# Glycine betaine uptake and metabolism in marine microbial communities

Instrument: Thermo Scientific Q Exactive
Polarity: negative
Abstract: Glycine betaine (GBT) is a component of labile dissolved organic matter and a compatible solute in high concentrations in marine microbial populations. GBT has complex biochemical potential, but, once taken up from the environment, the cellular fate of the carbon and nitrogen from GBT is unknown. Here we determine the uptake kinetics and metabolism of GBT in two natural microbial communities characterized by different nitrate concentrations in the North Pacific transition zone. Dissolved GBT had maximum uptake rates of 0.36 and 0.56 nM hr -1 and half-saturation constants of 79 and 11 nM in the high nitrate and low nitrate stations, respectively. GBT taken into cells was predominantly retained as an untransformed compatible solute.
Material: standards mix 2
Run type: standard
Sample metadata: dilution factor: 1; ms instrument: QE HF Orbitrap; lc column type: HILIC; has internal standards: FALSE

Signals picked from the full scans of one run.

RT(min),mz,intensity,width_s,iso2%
10.41,141.0005,1.2e5,18,-
10.41,284.0752,1.1e5,21,-
10.43,88.0392,2.8e5,15,-
10.43,125.8990,8.7e4,9,-
10.46,196.0538,5.4e5,11,-
10.46,186.0779,3.1e5,11,-
10.46,214.0802,2.0e5,29,-
10.46,147.0290,1.8e5,19,-
10.46,162.0777,1.5e5,13,-
10.46,112.9845,1.3e5,28,-
10.46,169.0500,1.2e5,15,-
10.46,256.2361,9.8e4,19,-
10.47,143.0704,2.5e5,23,-
10.49,75.9934,1.4e5,17,-
10.50,105.9348,3.1e5,7,-
10.50,146.0714,2.2e5,17,-
10.50,90.0085,2.1e5,19,-
10.50,107.0239,1.7e5,23,-
10.50,88.0028,1.5e5,21,-
10.50,115.0025,1.1e5,9,-
10.55,91.0290,7.3e5,11,-
10.55,92.0242,6.0e5,5,-
10.55,148.0507,5.6e5,14,-
10.55,131.0352,4.9e5,10,-
10.55,163.0617,4.7e5,6,-
10.55,134.0350,4.1e5,16,-
10.55,240.1182,4.0e5,22,-
10.55,136.0505,3.9e5,11,-
10.55,157.0511,3.6e5,20,-
10.55,150.0664,3.4e5,16,-
10.55,122.0349,3.1e5,18,-
10.55,81.0446,2.7e5,5,-
10.55,97.0647,2.5e5,12,-
10.55,110.0348,2.4e5,17,-
10.55,141.0547,2.4e5,24,-
10.55,189.0774,2.3e5,16,-
10.55,175.0616,2.3e5,21,-
10.55,172.0622,1.9e5,13,-
10.55,114.0185,1.8e5,11,-
10.55,177.0775,1.7e5,19,-
10.55,162.0665,1.7e5,19,-
10.55,97.0395,1.7e5,10,-
10.55,125.0345,1.6e5,14,-
10.55,121.0396,1.5e5,10,-
10.55,231.0870,1.4e5,8,-
10.56,133.0509,2.8e5,20,-
10.56,63.9994,1.4e5,8,-
10.58,331.5554,2.7e5,15,-
10.58,144.0558,1.7e5,18,-
10.58,102.0549,1.4e5,8,-
10.58,135.0554,8.6e4,9,-
10.60,185.0449,3.5e5,25,-
10.60,99.0076,1.4e5,14,-
10.60,261.0971,1.3e5,4,-
10.61,664.1182,5.4e5,13,-
10.61,486.1579,4.7e5,35,-
10.61,61.0271,3.1e5,31,-
10.63,147.0667,2.2e5,13,-
10.64,132.0557,8.6e5,5,-
10.64,60.8695,6.3e5,11,-
10.64,120.0556,4.5e5,12,-
10.64,130.0400,4.0e5,22,-
10.64,118.0399,3.8e5,4,-
10.64,159.0666,2.9e5,7,-
10.66,105.0446,3.6e5,12,-
10.66,61.0359,3.1e5,53,-
10.66,227.8714,2.1e5,26,-
10.67,72.0079,1.1e5,8,-
10.69,60.9567,3.2e5,32,-
10.69,89.0232,1.7e5,11,-
10.69,96.9686,1.4e5,13,-
10.71,60.8696,7.1e5,12,-
10.71,293.1760,1.8e5,14,-
10.71,138.0187,1.2e5,10,-
10.71,132.9833,9.7e4,21,-
10.72,147.0289,1.5e5,19,-
10.72,135.9441,1.2e5,16,-
10.77,80.0105,2.0e5,115,-
10.80,114.9351,2.0e5,13,-
10.84,65.0133,5.4e5,9,-
10.84,82.0286,4.2e5,15,-
10.84,92.0242,3.4e5,16,-
10.84,74.0235,2.2e5,25,-
10.84,108.0192,1.5e5,7,-
10.85,91.0290,7.4e5,9,-
10.85,120.0556,4.6e5,4,-
10.85,134.0350,2.8e5,10,-
10.85,123.0553,2.6e5,11,-
10.85,122.0348,2.4e5,7,-
10.85,124.0505,2.3e5,7,-
10.85,110.0348,1.9e5,17,-
10.85,93.0082,1.6e5,11,-
10.85,112.9845,1.5e5,42,-
10.85,164.0345,1.1e5,12,-
10.87,111.0553,2.1e5,9,-
10.87,246.9299,1.7e5,32,-
10.87,138.0662,1.6e5,15,-
10.87,238.9484,1.2e5,11,-
10.87,256.2364,1.1e5,5,-
10.89,66.0085,3.2e5,6,-
